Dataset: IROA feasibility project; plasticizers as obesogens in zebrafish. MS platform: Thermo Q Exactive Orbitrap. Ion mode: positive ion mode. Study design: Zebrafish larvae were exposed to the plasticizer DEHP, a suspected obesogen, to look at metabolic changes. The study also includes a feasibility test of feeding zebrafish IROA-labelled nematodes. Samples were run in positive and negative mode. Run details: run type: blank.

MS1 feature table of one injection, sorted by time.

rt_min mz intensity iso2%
17.11 113.060 3.6e4 -
17.12 172.152 1.9e4 -
17.12 167.149 3.3e4 -
17.12 178.112 1.7e4 -
17.13 176.166 5.7e4 -
17.13 94.028 5.8e4 -
17.13 124.027 2.3e4 -
17.13 178.108 5.8e4 -
17.14 207.087 1.2e5 -
17.14 151.088 9.3e4 -
17.14 151.082 5.0e4 -
17.14 133.024 4.8e4 -
17.14 81.026 1.2e5 -
17.14 189.108 5.5e4 -
17.14 109.059 3.2e4 -
17.15 107.033 3.8e4 -
17.15 99.044 3.5e4 -
17.15 80.033 1.1e5 -
17.15 120.090 5.3e4 -
17.15 120.023 3.7e4 -
17.15 126.043 3.1e4 -
17.16 95.024 4.2e4 -
17.16 109.065 1.1e5 -
17.17 95.050 1.2e5 -
17.19 109.066 3.9e4 -
17.19 83.056 1.1e5 -
17.19 96.055 6.1e4 -
17.19 124.051 2.7e4 -
17.20 163.089 1.1e5 -
17.20 146.057 1.8e4 -
17.20 163.082 4.2e4 -
17.21 149.133 8.9e4 -
17.21 123.045 8.8e4 -
17.21 81.026 3.6e4 -
17.21 122.062 1.7e4 -
17.21 123.117 7.8e4 -
17.21 93.032 3.4e4 -
17.22 161.138 1.3e5 -
17.22 81.065 4.2e4 -
17.22 94.077 8.9e4 -
17.22 120.091 3.9e4 -
17.22 107.091 2.3e4 -
17.22 125.090 1.8e4 -
17.24 148.087 2.4e4 -
17.24 149.035 9.5e4 -
17.24 94.029 7.4e4 -
17.24 96.056 3.0e4 -
17.24 149.133 6.0e4 -
17.24 125.085 2.3e4 -
17.25 120.021 4.7e4 -
17.25 177.089 3.1e4 -
17.25 97.063 3.2e4 -
17.25 94.047 5.3e4 -
17.26 123.044 5.3e4 -
17.27 149.131 5.9e4 -
17.27 81.026 2.1e4 -
17.27 81.065 2.0e4 -
17.28 113.060 2.1e4 -
17.28 152.105 2.8e4 -
17.28 118.052 5.2e4 -
17.29 149.033 7.3e4 -
17.29 94.029 6.9e4 -
17.29 85.019 5.5e4 -
17.29 147.066 2.0e4 -
17.30 94.078 5.1e4 -
17.30 134.915 2.3e4 -
17.30 85.071 1.6e4 -
17.31 89.047 1.7e4 -
17.31 127.050 1.7e4 -
17.32 85.019 6.1e4 -
17.32 94.029 5.1e4 -
17.32 85.034 6.2e4 -
17.32 126.043 1.8e4 -
17.33 153.138 1.9e4 -
17.34 133.053 1.7e4 -
17.34 94.029 3.8e4 -
17.34 120.023 2.8e4 -
17.35 85.061 6.1e4 -
17.35 85.020 5.3e4 -
17.35 149.032 3.2e4 -
17.36 135.036 9.5e4 -
17.37 86.037 8.8e4 -
17.37 137.079 2.2e4 -
17.41 123.042 2.2e4 -
17.43 85.019 6.4e4 -
17.44 135.122 7.6e4 -
17.47 86.036 8.4e4 -
